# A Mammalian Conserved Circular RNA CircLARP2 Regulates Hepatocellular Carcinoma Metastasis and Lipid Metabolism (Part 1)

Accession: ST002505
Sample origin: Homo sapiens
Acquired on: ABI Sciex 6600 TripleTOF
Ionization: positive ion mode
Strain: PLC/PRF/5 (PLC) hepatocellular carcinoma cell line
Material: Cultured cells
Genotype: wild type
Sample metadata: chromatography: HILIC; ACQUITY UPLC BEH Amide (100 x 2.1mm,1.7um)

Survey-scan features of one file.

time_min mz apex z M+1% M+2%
16.67 903.7421 1.6e6 1 71 -
16.67 758.6422 1.5e6 - - -
16.68 808.7350 1.9e7 1 46 12
16.68 780.7059 1.8e7 1 57 26
16.68 535.4711 7.5e6 1 35 -
16.68 621.4864 2.3e6 1 54 -
16.68 509.4557 2.0e6 1 33 -
16.68 1022.8155 1.9e6 1 81 -
16.68 856.7376 1.8e6 - - -
16.68 1473.9637 1.5e6 1 86 -
16.70 1377.9777 1.6e7 1 81 42
16.70 1399.9598 5.6e6 1 96 -
16.70 507.4397 3.2e6 1 37 -
16.70 1277.3517 2.4e6 1 104 72
16.70 649.5170 2.1e6 1 57 -
16.70 883.7563 1.7e6 - - -
16.70 752.7475 1.7e6 1 50 -
16.70 1276.3508 1.7e6 - - -
16.70 1485.0495 1.6e6 1 98 -
16.70 626.5213 1.5e6 - - -
16.70 1351.9631 1.4e6 1 85 -
16.71 1049.8964 2.0e7 1 63 27
16.71 1425.9735 1.8e7 1 90 -
16.71 760.5834 1.2e7 1 51 14
16.71 997.8646 1.2e7 1 70 27
16.71 1395.0041 9.9e6 1 83 41
16.71 974.8146 9.7e6 1 66 -
16.71 561.4867 8.4e6 1 39 -
16.71 1075.9124 6.2e6 1 76 26
16.71 561.5567 5.4e6 1 46 10
16.71 786.5993 4.2e6 1 56 -
16.71 732.5519 3.7e6 - - -
16.71 758.5679 2.4e6 1 53 -
16.71 746.6041 2.3e6 - - -
16.71 718.5725 1.4e6 - - -
16.73 860.7680 1.7e7 1 55 -
16.73 533.4557 2.6e6 1 24 -
16.74 946.7840 1.5e7 1 70 -
16.74 882.7537 3.3e6 - - -
16.74 744.5887 1.6e6 - - -
16.74 744.6489 1.3e6 1 45 -
16.76 1531.1285 1.6e6 1 78 49
16.76 1468.9554 1.4e6 - - -
16.78 1501.0819 1.0e7 1 88 48
16.81 1478.0000 1.5e7 1 98 51
16.81 858.7528 1.2e7 1 65 -
16.81 886.7843 9.2e6 1 52 -
16.81 972.7997 4.6e6 1 70 -
16.81 409.3822 3.3e6 - - -
16.81 1000.8289 3.2e6 1 62 -
16.81 1474.9764 1.6e6 1 71 -
16.81 1499.9805 1.3e6 1 92 -
16.83 925.8025 2.1e7 1 41 13
16.83 1482.0389 4.4e6 1 82 -
16.83 978.7887 4.0e6 1 77 -
16.83 625.5176 3.9e6 - - -
16.83 1500.0732 2.9e6 - - -
16.83 597.4865 2.7e6 1 43 -
16.83 1006.8192 2.5e6 1 65 -
16.83 571.4711 1.4e6 - - -
16.83 297.2419 1.3e6 - - -
16.84 695.5021 6.9e6 1 52 14
16.84 980.8029 5.6e6 1 66 24
16.84 875.7096 3.0e6 1 71 -
16.85 952.7734 9.0e6 1 71 35
16.85 962.8143 3.6e6 1 64 -
16.85 786.7682 3.5e6 1 48 -
16.85 778.7631 3.5e6 1 60 -
16.85 804.7786 2.7e6 1 57 -
16.85 522.5238 1.4e6 - - -
16.87 908.7689 1.2e7 1 56 -
16.87 1418.0078 1.2e7 - - -
16.87 934.7842 9.0e6 1 72 -
16.87 1436.0384 6.5e6 1 45 18
16.87 1063.9123 3.5e6 - - -
16.87 1439.9890 2.6e6 1 108 -
16.88 1444.0236 1.4e7 1 86 -
16.89 1461.0502 9.7e6 1 82 53
16.89 878.8112 5.5e6 1 49 -
16.89 1037.8960 5.4e6 1 65 34
16.89 815.6508 5.0e6 1 70 22
16.89 1391.9926 4.5e6 1 75 46
16.89 773.6609 4.3e6 1 54 -
16.89 1466.0058 3.7e6 1 92 48
16.89 1602.3820 3.0e6 1 120 -
16.89 1597.4253 2.1e6 1 123 65
16.89 1577.3711 1.7e6 - - -
16.89 1413.9765 1.7e6 1 67 -
16.89 778.6970 1.4e6 - - -
16.89 838.7806 1.3e6 - - -
16.91 803.7107 4.1e6 1 82 -
16.91 1628.3951 3.3e6 1 145 62
16.91 998.8146 2.9e6 - - -
16.91 1064.9162 2.7e6 - - -
16.91 1011.8819 2.5e6 1 67 -
16.91 1024.8307 2.3e6 - - -
16.91 1623.4414 2.3e6 1 113 68
16.92 841.6667 1.1e7 1 54 22
16.92 890.8149 6.4e6 1 62 21
16.92 1654.4115 3.0e6 1 92 50
16.92 615.5336 1.5e6 - - -
16.92 1489.0774 1.4e6 1 82 -
16.92 217.8505 1.2e6 - - -
16.94 904.8303 8.3e6 1 56 -
16.94 1650.4604 2.5e6 1 46 -
16.94 1470.0388 2.4e6 - - -
16.94 1351.3716 2.3e6 1 111 60
16.94 928.7414 1.8e6 - - -
16.94 391.2835 1.5e6 - - -
16.95 867.6831 7.9e6 1 60 26
16.95 930.8455 5.0e6 1 63 -
16.95 829.7266 4.6e6 1 63 -
16.95 256.2629 2.1e6 - - -
16.95 217.1066 2.0e6 - - -
16.95 1025.8338 1.8e6 1 71 -
16.95 1681.4335 1.3e6 - - -
16.95 960.7990 1.3e6 - - -
16.97 917.8349 2.7e6 - - -
16.98 609.5231 2.3e6 - - -
16.98 610.5262 1.5e6 - - -
16.98 959.7437 1.4e6 1 66 -
17.00 877.7240 1.7e7 1 57 26
17.00 954.7909 1.1e7 1 69 38
17.00 982.8196 4.1e6 1 65 -
17.00 893.6978 3.9e6 1 51 -
17.00 338.3411 2.4e6 - - -
17.01 1427.9899 1.1e7 1 85 -
17.01 520.5079 8.9e6 1 39 -
17.01 885.7717 8.2e6 - - -
17.01 1480.0193 7.0e6 1 74 -
17.01 855.7420 5.7e6 - - -
17.01 671.5025 4.9e6 1 51 -
17.01 928.7749 4.8e6 1 60 -
17.01 697.5178 3.8e6 1 48 -
17.01 746.8463 3.0e6 1 53 -
17.01 956.8613 2.5e6 1 75 -
17.01 1380.9955 1.5e6 - - -
17.01 788.6136 1.3e6 - - -
17.02 1454.0046 9.6e6 1 81 -
17.02 942.8469 2.6e6 1 68 -
17.02 264.2680 2.3e6 - - -
17.02 1503.0992 2.1e6 1 98 46
17.02 1397.0189 1.3e6 1 73 -
17.04 910.7838 1.5e7 1 64 -
17.04 884.7685 1.2e7 - - -
17.04 856.7453 3.5e6 1 38 -
17.04 1006.8755 2.3e6 1 98 -
17.04 546.5236 1.8e6 - - -
17.04 287.2726 1.7e6 - - -
17.04 1417.1586 1.4e6 - - -
17.05 1077.9281 1.8e7 1 80 29
17.05 599.5022 1.5e7 1 34 -
17.05 931.7502 1.3e7 1 72 27
17.05 623.5019 9.1e6 1 42 -
17.05 905.7583 7.1e6 1 55 -
17.05 1411.2011 5.7e6 1 135 79
17.05 697.5904 4.6e6 1 48 -
17.05 742.6491 4.5e6 1 68 -
17.05 881.7584 4.4e6 1 54 15
17.05 901.7251 3.2e6 1 71 -
17.05 257.2258 2.5e6 - - -
17.05 243.2101 2.2e6 - - -
17.05 1379.9919 2.1e6 - - -
17.05 992.8604 2.1e6 1 67 -
17.05 507.4762 1.9e6 1 37 -
17.05 580.5282 1.9e6 - - -
17.05 1032.8927 1.8e6 - - -
17.05 965.8341 1.8e6 - - -
17.05 1484.0507 1.7e6 1 96 -
17.05 217.1945 1.6e6 - - -
17.05 259.2414 1.5e6 - - -
17.05 1018.8771 1.4e6 - - -
17.05 229.1945 1.4e6 - - -
17.05 968.8614 1.3e6 - - -
17.05 479.4449 1.3e6 - - -
17.07 927.7396 1.7e7 1 58 -
17.07 649.5177 1.4e7 1 47 -
17.07 953.7556 9.4e6 1 82 -
17.07 943.7130 2.7e6 1 64 -
17.07 969.7270 2.0e6 1 71 -
17.07 735.5461 1.9e6 1 73 -
17.07 990.8448 1.7e6 - - -
17.07 247.2415 1.5e6 - - -
17.08 1025.8966 1.6e7 1 70 26
17.08 1449.9675 1.2e6 - - -
17.09 782.7216 1.6e7 1 62 18
17.09 537.4876 1.1e7 1 30 -
17.09 509.4555 1.1e7 1 35 -
17.09 974.8152 7.4e6 1 86 -
17.09 595.4707 6.0e6 1 37 -
17.09 918.8457 4.8e6 1 88 -
17.09 852.7487 3.2e6 1 71 -
17.09 892.8267 3.0e6 1 62 -
17.09 980.8040 3.0e6 1 87 -
17.09 723.5344 2.5e6 - - -
17.09 533.4919 1.4e6 - - -
17.11 878.7619 1.7e7 1 77 -
17.11 813.6919 1.2e7 1 54 -
17.11 904.7743 8.6e6 1 65 -
17.11 936.7986 7.6e6 - - -
